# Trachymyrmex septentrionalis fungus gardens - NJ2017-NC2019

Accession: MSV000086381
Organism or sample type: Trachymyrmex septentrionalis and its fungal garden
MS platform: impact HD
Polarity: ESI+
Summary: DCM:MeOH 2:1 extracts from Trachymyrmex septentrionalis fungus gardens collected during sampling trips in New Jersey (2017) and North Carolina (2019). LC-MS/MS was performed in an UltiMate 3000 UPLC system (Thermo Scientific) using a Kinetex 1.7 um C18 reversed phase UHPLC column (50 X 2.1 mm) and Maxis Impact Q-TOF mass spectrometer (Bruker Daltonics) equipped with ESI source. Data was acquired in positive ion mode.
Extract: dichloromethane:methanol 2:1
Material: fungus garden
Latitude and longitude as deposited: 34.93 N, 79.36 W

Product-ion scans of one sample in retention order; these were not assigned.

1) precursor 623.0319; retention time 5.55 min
[623.0314 [100] 540.0046 [97] 477.9851 [36] 558.0168 [31] 475.9883 [24] 393.9636 [21] 455.9835 [20] 413.9713 [15] 415.9669 [13] 331.9443 [13] 541.0073 [9] 351.9514 [8] 289.9315 [8] 457.9791 [6] 269.9246 [6] 333.9385 [5] 287.9368 [5] 290.9164 [5] 311.9385 [4] 291.9290 [4] 125.9662 [4]]

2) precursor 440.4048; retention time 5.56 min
[340.3119 [100] 283.2510 [80] 440.4044 [61] 341.3151 [29] 300.2774 [17] 284.2557 [15] 102.0631 [13] 107.0575 [11] 423.3192 [8] 109.0744 [8] 133.0766 [8] 145.0789 [7] 159.0951 [7] 95.0563 [7] 203.0878 [7] 123.0907 [7] 195.0985 [6] 161.1114 [6] 121.0744 [6] 175.0914 [6] 147.0941 [5] 189.0733 [5] 283.1573 [5] 405.3040 [5] 81.0389 [5] 438.2989 [5] 119.0589 [5] 135.0921 [5] 237.1479 [5] 424.3193 [5] 189.1465 [5] 149.1103 [5] 437.2982 [4] 209.1169 [4] 93.0409 [4] 171.0980 [4]]

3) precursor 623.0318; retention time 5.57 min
[623.0321 [100] 540.0051 [97] 477.9855 [34] 558.0150 [30] 393.9639 [23] 455.9846 [20] 475.9896 [19] 413.9717 [14] 415.9673 [14] 331.9435 [13] 351.9517 [10] 541.0074 [10] 457.9787 [7] 289.9302 [6] 395.9602 [5] 353.9475 [5] 125.9663 [4] 333.9393 [4] 287.9363 [4] 329.9474 [4] 291.9283 [4] 352.9350 [4]]

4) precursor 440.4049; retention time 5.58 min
[340.3126 [100] 283.2518 [74] 440.4038 [53] 341.3146 [32] 284.2548 [17] 300.2777 [16] 102.0634 [12] 95.0569 [10] 135.0922 [9] 133.0767 [9] 423.3253 [8] 189.1123 [8] 163.1272 [8] 123.0907 [8] 187.1309 [7] 145.0780 [7] 149.0730 [7] 405.3078 [7] 147.0938 [6] 185.1153 [6] 215.1251 [6] 137.1086 [6] 119.0590 [6] 121.0767 [6] 189.0743 [6] 175.1268 [6] 109.0735 [6] 161.0746 [6] 438.3068 [6] 159.0952 [6] 149.1097 [6] 105.0412 [5] 227.1259 [5] 283.1616 [5] 107.0571 [5] 301.2801 [5]]

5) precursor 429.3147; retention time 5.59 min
[429.3129 [100] 157.0784 [19] 133.0761 [17] 159.0949 [15] 119.0598 [13] 427.3155 [12] 173.0752 [12] 145.0772 [11] 427.3486 [11] 105.0411 [11] 147.0932 [11] 187.1285 [11] 95.0572 [10] 285.1785 [10] 121.0759 [10] 135.0945 [10] 163.1268 [9] 175.0895 [9] 121.0383 [9] 149.1102 [9] 161.0762 [9] 161.1104 [8] 131.0601 [8] 185.1151 [8] 201.1084 [8] 107.0597 [8] 191.0858 [8] 109.0740 [8] 171.0966 [8] 409.3033 [7] 69.0364 [7] 187.0941 [7] 173.1104 [7] 183.0962 [7] 83.0549 [7] 135.0570 [7]]

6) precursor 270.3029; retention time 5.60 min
[270.3037 [100] 85.0701 [13] 71.0532 [7] 171.0977 [7] 131.0628 [6] 254.2291 [5] 173.1127 [5] 133.0762 [5] 109.0737 [5] 145.0791 [5] 169.0792 [4]]

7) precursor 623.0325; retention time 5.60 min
[623.0318 [100] 540.0039 [85] 477.9859 [29] 558.0158 [26] 475.9902 [22] 393.9650 [18] 455.9854 [15] 415.9670 [11] 413.9702 [11] 541.0068 [10] 351.9511 [9] 331.9448 [9] 545.2170 [8] 605.2365 [7] 457.9804 [6] 289.9322 [6] 478.9813 [5] 269.9244 [5] 353.9468 [4] 559.0204 [4] 573.2131 [4] 287.9354 [4]]

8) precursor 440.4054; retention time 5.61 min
[340.3120 [100] 283.2514 [83] 440.4039 [55] 341.3157 [28] 300.2805 [18] 102.0632 [16] 284.2549 [15] 135.0937 [13] 121.0753 [13] 95.0569 [12] 423.3206 [10] 123.0926 [10] 161.1102 [10] 147.0958 [10] 159.0948 [10] 107.0589 [10] 109.0741 [9] 145.0782 [9] 163.1282 [8] 283.1573 [8] 133.0756 [8] 187.1277 [8] 189.1441 [7] 81.0387 [7] 119.0589 [7] 191.0862 [6] 105.0412 [6] 173.1161 [6] 161.0746 [6] 175.1280 [6] 438.3076 [6] 131.0612 [5] 183.0990 [5] 149.1087 [5] 173.0757 [5] 211.1304 [5]]

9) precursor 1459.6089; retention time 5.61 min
[1459.6100 [100] 539.2100 [3] 155.0493 [3] 797.3317 [3] 883.3548 [3] 1055.4360 [3] 943.3890 [3] 969.3950 [3] 1029.4305 [2] 367.1266 [2] 329.1677 [2] 135.0569 [2] 453.1638 [2] 1201.4918 [2] 711.2852 [2] 626.2503 [2] 857.3468 [2] 685.2670 [2] 153.0678 [2] 1400.5874 [2] 884.3588 [2] 625.2429 [2] 771.3065 [2] 184.0562 [2] 261.1292 [2] 302.1177 [2] 1141.4763 [2] 203.1226 [1] 1115.4335 [1] 1227.5242 [1] 133.0771 [1] 599.2354 [1] 281.0821 [1] 301.1187 [1] 433.1943 [1] 271.1498 [1]]

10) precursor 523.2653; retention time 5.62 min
[523.2638 [100] 425.3503 [11] 481.2915 [8] 109.0738 [6] 521.3420 [6] 431.3470 [5] 107.0587 [5] 521.4010 [5] 147.0954 [4] 383.3237 [4] 133.0772 [4] 149.1080 [4] 359.1757 [4] 423.3537 [3] 207.0889 [3] 221.1021 [3] 163.1273 [3] 520.4016 [3] 123.0905 [3] 426.3529 [3] 483.1031 [3] 147.0592 [3] 105.0420 [3] 184.0536 [3] 482.2845 [3] 163.0531 [2] 149.0715 [2] 163.0894 [2] 173.0821 [2] 191.0867 [2] 521.2910 [2] 193.1011 [2] 222.1048 [2] 413.3507 [2] 520.3298 [2] 382.3440 [2]]

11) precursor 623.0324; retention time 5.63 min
[623.0321 [100] 540.0038 [84] 477.9861 [31] 558.0159 [27] 393.9637 [18] 475.9904 [17] 455.9843 [16] 415.9670 [12] 413.9725 [11] 331.9454 [10] 541.0065 [9] 351.9525 [7] 289.9309 [5] 301.2038 [4] 457.9782 [4] 329.9496 [4] 605.2383 [4]]

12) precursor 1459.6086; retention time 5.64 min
[1459.6050 [100] 184.0526 [12] 299.1880 [9] 539.2076 [7] 711.2769 [7] 231.1199 [7] 797.3141 [7] 149.0707 [6] 133.0772 [6] 277.1603 [5] 185.1105 [5] 165.0713 [5] 183.0820 [4] 883.3600 [4] 95.0171 [4] 453.1740 [4] 217.1097 [4] 241.0988 [4] 309.1692 [4] 405.2882 [4] 1457.8549 [4] 109.0381 [4] 135.0577 [4] 203.1628 [4] 315.1900 [4] 1455.8306 [4] 1055.4327 [3] 1287.5171 [3]]

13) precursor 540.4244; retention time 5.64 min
[340.3119 [100] 283.2509 [32] 341.3158 [27] 540.4214 [22] 123.0907 [13] 95.0558 [8] 284.2533 [8] 102.0626 [7] 366.3273 [6] 154.1013 [5] 537.3531 [5] 227.1095 [5] 342.3201 [5] 300.2776 [4] 121.0770 [4] 105.0437 [4] 109.0739 [4] 538.3499 [4]]

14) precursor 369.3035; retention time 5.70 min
[308.2847 [100] 109.0736 [25] 95.0566 [21] 123.0909 [16] 81.0390 [15] 309.2859 [14] 137.1094 [14] 101.0061 [13] 291.2580 [11] 97.0716 [9] 83.0547 [9] 290.2742 [8] 324.3194 [7] 93.0415 [7] 226.2383 [7] 112.0486 [7] 111.0908 [7] 140.0824 [7] 95.0210 [6] 123.0522 [6] 175.1254 [6] 137.0740 [6] 268.2835 [6] 119.0583 [6] 133.0778 [5] 151.1273 [5] 109.0372 [5] 121.0768 [5] 135.0925 [5] 154.1002 [5] 111.0546 [5] 234.2092 [5] 163.1292 [4] 85.0741 [4] 107.0584 [4] 91.0237 [4]]

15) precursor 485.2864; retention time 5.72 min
[133.0768 [100] 149.0735 [28] 91.0246 [15] 134.0802 [13] 171.0814 [8] 483.3046 [7] 127.0505 [7] 147.0577 [6] 153.0689 [6] 105.0418 [5]]

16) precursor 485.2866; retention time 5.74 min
[133.0769 [100] 149.0737 [30] 91.0242 [13] 483.3042 [13] 134.0802 [12] 171.0817 [9] 153.0686 [7] 147.0573 [7] 127.0503 [6] 105.0419 [5] 111.0531 [4]]

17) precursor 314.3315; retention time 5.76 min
[314.3316 [100] 296.3202 [25] 297.3235 [4]]

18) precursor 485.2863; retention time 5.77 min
[133.0766 [100] 149.0734 [26] 469.3267 [19] 91.0245 [16] 134.0809 [12] 483.3051 [11] 171.0819 [9] 153.0682 [6] 127.0501 [6] 423.3220 [5] 147.0572 [5] 105.0421 [5] 111.0536 [4]]

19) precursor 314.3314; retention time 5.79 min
[314.3313 [100] 296.3200 [25] 297.3245 [4]]

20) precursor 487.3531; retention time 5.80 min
[487.3571 [100] 469.3267 [21] 133.0770 [14] 470.3311 [9] 423.3209 [7] 149.0735 [4] 424.3253 [3] 381.3092 [3] 471.3322 [2] 147.0581 [1] 91.0241 [1] 427.3166 [1] 109.0736 [1] 107.0580 [1] 159.0945 [1] 149.1100 [1] 333.1958 [1] 135.0934 [1] 191.1604 [1] 485.3230 [1] 119.0598 [1] 153.0693 [1] 121.0752 [1] 331.1803 [1] 137.1091 [1] 171.0822 [1] 127.0511 [1] 359.2149 [1] 134.0804 [1] 111.0536 [1] 95.0565 [1]]

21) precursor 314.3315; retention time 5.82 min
[314.3310 [100] 296.3200 [26] 297.3229 [4] 58.0311 [1]]

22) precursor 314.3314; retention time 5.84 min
[314.3312 [100] 296.3200 [27] 297.3223 [5] 58.0320 [1]]

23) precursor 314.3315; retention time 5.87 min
[314.3314 [100] 296.3199 [28] 297.3232 [5] 58.0316 [1]]

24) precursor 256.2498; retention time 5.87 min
[256.2500 [100] 102.0633 [11] 88.0456 [6] 144.1158 [3] 116.0795 [3] 158.1316 [2] 130.0964 [2] 74.0276 [2] 83.0545 [1] 186.1666 [1] 172.1484 [1] 200.1842 [1] 93.0411 [1] 173.1134 [1] 109.0731 [1] 173.1546 [1] 214.1976 [1] 71.0531 [1] 69.0378 [1] 79.0219 [1] 85.0700 [1] 81.0393 [1] 105.0416 [1] 117.0825 [1] 145.1190 [1] 107.0578 [1] 228.2117 [1]]

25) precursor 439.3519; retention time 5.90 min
[203.1619 [100] 191.1613 [69] 189.1454 [57] 149.1097 [28] 135.0928 [27] 205.1774 [25] 133.0767 [22] 147.0942 [21] 121.0754 [20] 95.0564 [19] 119.0598 [16] 204.1649 [16] 201.1458 [15] 163.1265 [15] 109.0748 [14] 107.0581 [14] 161.1105 [14] 175.1284 [13] 123.0915 [12] 249.1719 [11] 192.1636 [11] 190.1489 [9] 153.0697 [8] 215.1629 [8] 439.3493 [7] 217.1793 [7] 137.1092 [7] 221.1740 [7] 177.1438 [6] 93.0411 [6] 437.4046 [5] 173.1109 [5] 159.0961 [5] 393.3418 [5] 145.0786 [5] 81.0392 [5]]

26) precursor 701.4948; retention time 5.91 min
[701.4930 [100] 184.0537 [30] 652.4935 [16] 606.4848 [11] 699.4424 [9] 607.4916 [9] 121.0757 [7] 653.4985 [7] 149.1104 [7] 314.3302 [6] 634.4807 [6] 301.2062 [5] 259.2297 [5] 177.1427 [5] 273.2087 [4] 348.2447 [4] 698.4796 [4] 334.2650 [3] 376.2432 [3] 260.2343 [3] 255.1973 [3] 163.1260 [3] 133.0619 [3] 173.1112 [3] 635.4850 [3] 95.0559 [3] 389.1894 [3] 189.1462 [3] 524.4079 [3] 380.2697 [2] 109.0739 [2] 476.3301 [2] 287.2277 [2] 473.3807 [2] 472.3686 [2] 175.1251 [2]]

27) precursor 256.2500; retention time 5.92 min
[256.2498 [100] 102.0631 [12] 88.0459 [6] 116.0805 [3] 74.0285 [2] 100.0491 [2] 158.1310 [2] 130.0995 [2] 71.0525 [1] 144.1151 [1] 186.1656 [1] 97.0731 [1] 214.1994 [1] 83.0555 [1] 93.0408 [1] 103.0660 [1] 72.0128 [1] 139.0842 [1] 200.1876 [1] 254.2353 [1] 95.0554 [1] 85.0710 [1] 109.0737 [1] 86.0655 [1] 172.1494 [1] 71.0170 [1]]

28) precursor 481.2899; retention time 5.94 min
[481.2889 [100] 355.2166 [45] 356.2201 [13] 479.3076 [10] 147.0574 [9] 168.0442 [9] 140.0469 [3] 207.0818 [3] 149.0726 [3] 133.0766 [3] 479.2710 [3] 167.0476 [3] 383.3246 [2] 123.0554 [2] 357.2255 [2]]

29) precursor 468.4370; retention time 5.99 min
[368.3447 [100] 311.2840 [66] 468.4362 [52] 369.3485 [28] 312.2874 [16] 328.3119 [13] 465.2905 [11] 102.0631 [10] 465.3284 [10] 466.2978 [10] 133.0763 [8] 449.2991 [5] 123.0908 [5]]

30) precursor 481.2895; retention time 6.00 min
[168.0445 [100] 481.2891 [96] 147.0571 [50] 140.0476 [46] 355.2155 [41] 478.3336 [30] 479.3203 [16] 153.0694 [12] 109.0728 [11] 356.2224 [11] 95.0561 [9] 133.0740 [9] 133.0621 [8] 81.0391 [8] 149.0751 [7] 169.0458 [6] 123.0922 [6] 107.0583 [6] 159.0969 [6] 89.0297 [6] 173.1108 [6] 373.2222 [5] 147.0944 [5] 95.0202 [4] 112.0489 [4] 149.1100 [4] 415.3523 [4] 186.0576 [4] 167.0499 [4] 137.0733 [4] 207.0824 [4] 123.0191 [4] 141.0489 [4]]

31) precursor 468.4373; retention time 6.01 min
[368.3444 [100] 311.2841 [67] 468.4368 [51] 369.3482 [27] 312.2870 [15] 328.3106 [14] 102.0632 [14] 465.3337 [9] 329.3141 [6] 465.2936 [5] 123.0913 [5] 85.0342 [5] 133.0770 [5]]

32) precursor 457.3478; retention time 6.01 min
[457.3458 [100] 455.3468 [54] 437.3358 [10] 421.3409 [7] 439.3510 [4] 149.1101 [3] 438.3368 [3] 121.0751 [2] 422.3456 [2]]

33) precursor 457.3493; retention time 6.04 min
[457.3453 [100] 455.3479 [36] 421.3414 [14] 437.3371 [7] 439.3514 [6] 422.3439 [5] 438.3403 [3] 173.1125 [3] 121.0762 [3] 175.1275 [2] 440.3554 [2] 193.1407 [2] 133.0770 [2] 135.0925 [2] 187.1284 [2] 215.1269 [2] 147.0934 [2] 149.1104 [2] 189.1454 [2] 145.0795 [2] 403.3302 [2] 419.3268 [2] 161.1100 [1]]

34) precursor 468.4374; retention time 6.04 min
[368.3443 [100] 311.2839 [65] 468.4362 [56] 369.3480 [23] 328.3101 [14] 312.2870 [12] 453.3304 [12] 102.0632 [12] 465.3334 [10] 133.0773 [6] 466.3343 [5] 296.3206 [5] 85.0342 [5] 123.0912 [4] 466.5294 [4]]

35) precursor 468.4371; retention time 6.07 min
[368.3444 [100] 311.2845 [57] 468.4355 [52] 369.3471 [25] 328.3123 [15] 312.2879 [14] 102.0635 [14] 453.3333 [9] 123.0919 [7] 133.0769 [7] 466.3348 [5] 296.3213 [4] 109.0734 [4]]

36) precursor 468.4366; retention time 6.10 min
[368.3441 [100] 311.2834 [66] 468.4366 [51] 369.3479 [28] 133.0766 [22] 328.3125 [19] 312.2866 [13] 466.5334 [11] 102.0637 [10] 453.3345 [9] 212.2194 [8] 296.3201 [8] 109.0741 [8] 370.3543 [6] 355.2176 [6] 95.0578 [5] 123.0908 [4] 81.0393 [4]]

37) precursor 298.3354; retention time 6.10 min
[298.3354 [100] 133.0757 [14] 131.0602 [12] 145.0765 [12] 253.1795 [10] 143.0609 [9] 155.0629 [8] 135.0901 [7] 157.0784 [7] 147.0924 [6] 135.0548 [6] 179.0650 [6] 211.1308 [6] 254.1858 [5] 181.0843 [5] 97.0715 [5] 109.0749 [5] 199.1311 [5] 255.1980 [5] 95.0549 [5] 159.0929 [4] 169.0790 [4] 119.0613 [4] 197.1125 [4] 284.1728 [4] 85.0706 [4] 117.0415 [4] 183.0981 [4]]

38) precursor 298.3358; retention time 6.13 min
[298.3359 [100] 145.0773 [27] 131.0617 [13] 146.0803 [10] 121.0740 [10] 85.0698 [8] 71.0530 [8] 197.1116 [8] 284.1646 [7] 296.2789 [7] 117.0425 [7] 253.1812 [6] 171.0955 [6] 195.1012 [6] 155.0648 [6] 133.0749 [5] 255.1958 [5] 211.1286 [5] 129.0457 [5] 167.0683 [4]]

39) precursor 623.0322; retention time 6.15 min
[623.0325 [100] 540.0044 [93] 477.9865 [33] 558.0156 [28] 393.9638 [19] 475.9895 [19] 455.9832 [16] 415.9646 [12] 413.9709 [11] 331.9442 [9] 541.0069 [8] 351.9507 [7] 457.9780 [4]]

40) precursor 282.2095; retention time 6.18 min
[282.2092 [100] 134.0721 [77] 211.1185 [14] 210.1108 [9] 135.0755 [8]]
